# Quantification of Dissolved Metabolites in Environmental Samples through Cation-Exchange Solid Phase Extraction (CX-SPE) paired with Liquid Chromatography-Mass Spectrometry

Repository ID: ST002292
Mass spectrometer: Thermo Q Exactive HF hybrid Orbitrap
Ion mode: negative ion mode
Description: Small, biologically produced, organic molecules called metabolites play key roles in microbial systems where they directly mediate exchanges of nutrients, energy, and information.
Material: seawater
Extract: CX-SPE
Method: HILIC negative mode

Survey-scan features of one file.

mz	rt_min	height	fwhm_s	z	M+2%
156.056	15.79	4.9e4	11	-	-
170.028	15.79	4.0e4	11	-	-
237.090	15.79	3.7e4	13	-	-
215.010	15.79	3.5e4	54	-	-
175.024	15.81	1.9e5	12	-	-
61.027	15.83	5.9e4	7	-	-
66.009	15.84	1.7e5	16	-	-
169.051	15.84	5.1e4	12	-	-
76.987	15.84	4.0e4	35	-	-
90.970	15.88	1.5e5	60	-	-
76.003	15.88	4.5e4	14	-	-
61.027	15.90	6.1e4	12	-	-
95.975	15.90	3.6e4	46	-	-
94.040	15.90	3.5e4	19	-	-
134.894	15.93	1.2e5	4	-	-
146.965	15.93	9.5e4	4	-	-
94.004	15.93	5.4e4	20	-	-
156.894	15.94	2.4e5	13	-	-
164.895	15.94	1.6e5	12	-	-
160.892	15.96	3.0e5	11	-	-
240.871	15.96	2.9e5	12	-	-
161.893	15.96	2.0e5	11	-	-
234.872	15.96	1.8e5	13	-	-
236.871	15.96	1.3e5	11	-	-
242.873	15.96	1.2e5	15	-	-
318.849	15.96	7.6e4	11	-	-
315.849	15.96	5.7e4	13	-	-
316.848	15.96	4.6e4	20	-	-
317.849	15.96	4.5e4	8	-	-
61.036	15.96	4.4e4	6	-	-
159.893	15.98	2.9e5	12	-	-
238.870	15.98	2.2e5	12	-	-
237.871	15.98	2.2e5	11	-	-
158.892	15.98	1.6e5	11	-	-
124.051	15.98	1.3e5	4	-	-
239.872	15.98	1.2e5	10	-	-
184.875	15.98	3.6e4	6	-	-
258.922	15.99	6.0e4	66	-	-
177.983	15.99	4.2e4	22	-	-
312.850	16.01	4.2e4	17	-	-
158.035	16.05	4.6e4	13	-	-
138.940	16.05	3.9e4	124	-	-
61.002	16.06	2.0e5	5	-	-
133.013	16.06	9.0e4	52	-	-
242.176	16.06	5.7e4	115	-	-
164.035	16.06	3.7e4	32	-	-
76.987	16.08	4.1e4	19	-	-
61.027	16.11	4.7e4	6	-	-
227.097	16.11	3.9e4	10	-	-
230.105	16.11	3.5e4	14	-	-
89.013	16.13	9.8e4	8	-	-
210.079	16.13	7.7e4	13	-	-
166.062	16.13	7.5e4	18	-	-
200.057	16.13	4.0e4	43	-	-
116.982	16.14	5.0e4	28	-	-
339.905	16.14	3.7e4	48	-	-
116.034	16.14	3.5e4	50	-	-
139.975	16.16	4.3e4	44	-	-
117.091	16.16	3.6e4	107	-	-
147.056	16.18	4.0e4	7	-	-
237.089	16.18	3.9e4	17	-	-
255.100	16.18	3.8e4	37	-	-
232.084	16.18	3.6e4	14	-	-
155.946	16.19	5.8e4	70	-	-
192.911	16.21	6.2e4	30	-	-
161.009	16.24	8.8e4	14	-	-
61.010	16.24	4.2e4	16	-	-
117.018	16.26	2.9e5	16	-	-
137.046	16.26	4.2e4	13	-	-
273.883	16.26	3.6e4	30	-	-
136.891	16.28	8.2e4	26	-	-
61.027	16.28	5.5e4	9	-	-
78.958	16.28	5.1e4	152	-	-
176.082	16.28	4.0e4	40	-	-
135.894	16.28	3.9e4	21	-	-
114.933	16.29	1.1e5	24	-	-
99.925	16.29	9.9e4	37	-	-
118.926	16.29	7.0e4	22	-	-
61.036	16.29	5.2e4	11	-	-
134.894	16.31	2.4e5	25	-	-
196.903	16.31	5.3e4	19	-	-
138.910	16.31	3.7e4	13	-	-
117.928	16.32	2.5e5	28	1	-
212.131	16.34	7.2e4	16	-	-
195.906	16.36	2.1e5	27	-	-
320.896	16.36	7.2e4	107	-	-
178.903	16.36	3.5e4	15	-	-
272.884	16.37	1.6e5	22	-	-
116.934	16.39	5.2e4	9	-	-
137.940	16.42	2.6e5	77	-	-
212.017	16.42	6.3e4	47	-	-
227.094	16.46	3.5e4	37	-	-
61.017	16.47	9.3e4	4	-	-
162.030	16.49	4.0e4	16	-	-
143.915	16.51	5.8e4	35	-	-
195.051	16.52	4.3e4	35	-	-
250.037	16.52	3.8e4	73	-	-
141.000	16.54	1.5e5	122	-	-
110.939	16.54	7.8e4	68	-	-
145.983	16.54	4.2e4	24	-	-
93.018	16.54	3.8e4	41	-	-
61.036	16.56	6.1e4	63	-	-
138.987	16.56	4.1e4	23	-	-
94.040	16.56	4.0e4	28	-	-
122.024	16.56	3.7e4	40	-	-
124.051	16.57	2.0e5	15	-	-
157.011	16.57	5.8e4	51	-	-
139.937	16.57	4.5e4	95	-	-
96.969	16.59	1.6e5	386	-	-
136.942	16.60	1.4e5	102	-	-
125.899	16.60	6.7e4	11	-	-
109.941	16.60	6.0e4	55	-	-
158.035	16.60	4.4e4	5	-	-
232.084	16.60	4.0e4	10	-	-
121.029	16.67	1.5e5	311	-	-
61.016	16.67	6.7e4	7	-	-
61.027	16.67	6.3e4	19	-	-
187.097	16.67	5.0e4	23	-	-
158.016	16.67	4.2e4	78	-	-
159.011	16.67	3.6e4	17	-	-
212.132	16.69	7.8e4	31	-	-
214.080	16.72	2.4e5	98	-	-
88.987	16.72	1.2e5	131	-	-
191.019	16.74	1.6e5	328	-	-
124.051	16.75	2.5e5	25	-	-
91.021	16.75	1.2e5	341	-	-
82.960	16.75	3.5e4	42	-	-
147.056	16.77	3.8e4	24	-	-
120.937	16.77	3.7e4	22	-	-
121.059	16.77	3.5e4	27	-	-
99.019	16.82	1.7e5	171	-	-
125.035	16.82	1.5e5	33	-	-
131.993	16.85	8.4e4	11	-	-
227.095	16.85	4.7e4	49	-	-
116.934	16.87	4.7e4	29	-	-
195.051	16.87	4.1e4	27	-	-
122.035	16.88	2.5e5	4	-	-
272.019	16.93	5.0e4	54	-	-
260.874	16.93	3.7e4	35	-	-
183.988	16.95	1.4e5	12	-	-
213.966	16.96	4.2e4	12	-	-
203.057	16.96	3.9e4	21	-	-
360.889	16.98	4.7e4	56	-	-
293.176	17.00	6.8e4	42	-	-
61.017	17.01	1.0e5	4	-	-
212.016	17.03	6.1e4	33	-	-
61.027	17.03	5.6e4	29	-	-
110.071	17.03	4.8e4	14	-	-
227.099	17.03	4.7e4	16	-	-
115.014	17.03	3.5e4	91	-	-
143.107	17.05	1.2e5	322	-	-
241.085	17.05	3.9e4	39	-	-
158.055	17.05	3.6e4	39	-	-
298.914	17.06	5.7e4	28	-	-
107.037	17.08	5.5e4	32	-	-
212.130	17.08	5.3e4	9	-	-
440.861	17.08	4.2e4	62	-	-
207.088	17.10	3.7e4	16	-	-
164.035	17.11	3.7e4	11	-	-
61.009	17.13	4.4e4	14	-	-
229.084	17.13	3.8e4	66	-	-
141.030	17.13	3.7e4	32	-	-
61.017	17.15	6.3e4	16	-	-
260.929	17.15	3.9e4	56	-	-
143.035	17.15	3.8e4	57	-	-
282.911	17.16	3.5e4	26	-	-
110.939	17.21	7.5e4	25	-	-
210.079	17.25	8.0e4	13	-	-
172.070	17.25	4.6e4	30	-	-
149.035	17.25	3.8e4	41	-	-
157.011	17.26	4.2e4	6	-	-
198.954	17.29	1.0e5	166	-	-
184.983	17.29	3.9e4	13	-	-
61.027	17.34	5.6e4	18	-	-
227.105	17.36	5.0e4	15	-	-
218.068	17.36	3.5e4	35	-	-
416.843	17.38	3.6e4	34	-	-
61.002	17.39	1.1e5	8	-	-
94.004	17.39	8.1e4	12	-	-
157.011	17.39	6.0e4	9	-	-
169.052	17.39	5.1e4	4	-	-
232.084	17.39	4.9e4	40	-	-
255.100	17.39	4.9e4	48	-	-
239.140	17.41	3.8e4	22	-	-
61.017	17.43	7.0e4	11	-	-
214.081	17.44	1.9e5	16	1	-
212.018	17.44	6.1e4	39	-	-
61.116	17.46	1.9e5	27	-	-
124.001	17.46	4.6e4	88	-	-
61.008	17.46	3.9e4	11	-	-
250.037	17.46	3.7e4	9	-	-
209.009	17.49	1.3e5	12	-	-
168.077	17.49	3.7e4	37	-	-
108.045	17.51	3.6e4	24	-	-
135.055	17.54	1.0e5	24	-	-
79.029	17.54	5.3e4	47	-	-
240.089	17.54	3.9e4	76	-	-
112.003	17.54	3.6e4	69	-	-
125.899	17.56	5.4e4	46	-	-
61.027	17.57	5.7e4	16	-	-
